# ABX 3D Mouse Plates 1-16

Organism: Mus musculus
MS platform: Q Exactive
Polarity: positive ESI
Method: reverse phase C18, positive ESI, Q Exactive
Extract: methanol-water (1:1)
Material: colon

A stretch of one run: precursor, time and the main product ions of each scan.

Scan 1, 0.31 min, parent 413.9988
strong (>30%): 288.982 306.993
medium (5-30%): 134.883 163.978 169.986 181.980 199.991 265.113 316.995 414.001

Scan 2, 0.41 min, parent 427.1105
strong (>30%): 159.028
medium (5-30%): 136.062 177.033 291.070
weak (<5%): 130.050 231.043 298.052

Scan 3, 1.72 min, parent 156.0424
strong (>30%): 72.937 113.964 156.042
medium (5-30%): 74.097 90.948 130.063 131.975
weak (<5%): 114.948 126.955 132.959

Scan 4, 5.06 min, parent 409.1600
strong (>30%): 409.163
weak (<5%): 66.886 79.040 117.096 313.697 329.982 396.154

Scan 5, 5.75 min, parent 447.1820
strong (>30%): 172.952 210.968 447.183
medium (5-30%): 136.931 154.942 190.963 228.979 293.180 311.190 429.172

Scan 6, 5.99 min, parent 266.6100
strong (>30%): 63.064 67.055 81.070 86.097 95.086 104.107 150.016 184.073 203.882 242.921

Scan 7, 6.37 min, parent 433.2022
strong (>30%): 154.942 172.952 433.204
medium (5-30%): 136.931 190.963 192.958 210.969 228.979 415.195
weak (<5%): 198.969

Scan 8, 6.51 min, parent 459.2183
strong (>30%): 154.942 172.952 190.963 441.208 459.218
medium (5-30%): 136.931 210.968 228.979
weak (<5%): 198.968 212.983

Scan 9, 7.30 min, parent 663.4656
strong (>30%): 663.465
medium (5-30%): 67.054 94.971 184.075 223.814 337.274
weak (<5%): 78.058

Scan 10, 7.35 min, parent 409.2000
strong (>30%): 335.167
medium (5-30%): 113.000 169.026 331.136 333.151 336.170
weak (<5%): 255.068 334.164

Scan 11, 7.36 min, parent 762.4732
strong (>30%): 335.166
medium (5-30%): 184.073 241.953 333.151 334.159 336.171 372.707 390.467 424.020
weak (<5%): 230.068

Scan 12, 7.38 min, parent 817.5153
strong (>30%): 343.194
medium (5-30%): 156.080 173.203 184.075 319.196 337.204 343.228 393.232 417.234 576.712

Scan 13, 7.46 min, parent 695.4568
strong (>30%): 341.179
medium (5-30%): 180.954 182.958 184.074 317.179 343.194 389.895 490.248 679.828

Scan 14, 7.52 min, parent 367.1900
strong (>30%): 116.972 173.011 174.990 177.006 189.006 303.147 321.157
medium (5-30%): 116.985 131.000 158.995

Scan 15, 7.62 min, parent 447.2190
strong (>30%): 98.984 155.011 183.042 186.968
medium (5-30%): 168.958 204.978 447.215
weak (<5%): 224.985 433.200 445.068

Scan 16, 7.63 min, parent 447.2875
strong (>30%): 155.011 183.042 186.968
medium (5-30%): 98.984 168.958 204.979

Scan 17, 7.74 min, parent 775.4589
strong (>30%): 186.968 204.979 447.218
medium (5-30%): 168.958 224.984 242.995 433.204 451.213
weak (<5%): 553.105 633.898

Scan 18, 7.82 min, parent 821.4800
strong (>30%): 268.972 282.989 286.983
medium (5-30%): 228.941 242.957 280.972 297.004 300.998 339.290 377.277

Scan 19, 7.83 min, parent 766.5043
strong (>30%): 336.174 337.181 339.290
medium (5-30%): 252.080 355.195 404.052 410.214 511.615 534.962 583.259

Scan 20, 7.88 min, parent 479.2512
strong (>30%): 62.982 156.964 447.225 479.251
medium (5-30%): 124.938 150.876 185.133 311.016 312.133 463.299

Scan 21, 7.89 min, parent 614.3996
strong (>30%): 334.159
medium (5-30%): 55.935 72.937 275.073 277.089 278.096 332.143 335.164
weak (<5%): 155.987 165.971

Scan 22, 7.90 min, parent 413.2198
strong (>30%): 131.001 166.985 181.053 189.005 205.001 231.017 245.032 259.048 273.063 413.220

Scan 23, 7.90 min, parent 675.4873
strong (>30%): 319.195 321.210 337.205 339.221
medium (5-30%): 338.209 395.247
weak (<5%): 322.213 334.158 357.231

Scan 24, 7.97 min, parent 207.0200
strong (>30%): 115.964 133.975
medium (5-30%): 165.991 184.002
weak (<5%): 116.972 156.991 165.114

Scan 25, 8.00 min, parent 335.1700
strong (>30%): 333.151 335.167
medium (5-30%): 255.069
weak (<5%): 55.935 72.938 108.135 278.096 283.114 295.099 332.143

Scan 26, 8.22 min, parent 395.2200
strong (>30%): 116.972 158.995 173.011 174.990 177.006 189.006 313.167 331.178 349.189
medium (5-30%): 116.985

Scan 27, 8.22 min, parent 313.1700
strong (>30%): 116.985 131.000 143.001 145.016 173.011 174.990 177.006 189.006
medium (5-30%): 185.011 308.900

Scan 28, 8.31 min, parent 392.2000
strong (>30%): 176.985 187.006 191.001 205.016 241.054
medium (5-30%): 132.996 144.996 172.991 201.022 253.054

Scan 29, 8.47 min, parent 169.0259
strong (>30%): 113.000 117.960 118.967 135.970
medium (5-30%): 104.952 118.960 119.957 120.965 137.968 169.026

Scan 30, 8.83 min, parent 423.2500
strong (>30%): 158.995 173.011 174.990 177.006 185.011 189.006 203.021 341.198 359.210 377.219

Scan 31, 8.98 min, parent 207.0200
strong (>30%): 115.964 133.975
medium (5-30%): 116.972 165.991 184.002
weak (<5%): 156.991 165.114

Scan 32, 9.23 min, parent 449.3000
strong (>30%): 155.010 183.042
medium (5-30%): 64.095 98.984 180.215 207.829 240.761 439.836

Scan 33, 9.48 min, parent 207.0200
strong (>30%): 115.964 133.975
medium (5-30%): 116.972 165.114 165.991 184.002
weak (<5%): 148.087 156.991 166.097

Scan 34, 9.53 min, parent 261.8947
strong (>30%): 76.873 179.858

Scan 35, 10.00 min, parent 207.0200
strong (>30%): 115.964 133.975
medium (5-30%): 116.972 165.114 184.002
weak (<5%): 148.087 153.091 165.991 166.098

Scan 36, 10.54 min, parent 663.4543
strong (>30%): 57.070 383.140 439.205 495.266 551.329
medium (5-30%): 276.937 327.078 480.386 519.471 607.390

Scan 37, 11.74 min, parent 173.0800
strong (>30%): 149.941 173.081
medium (5-30%): 90.903 131.930
weak (<5%): 121.957 130.062 145.076 146.071 150.976 167.951
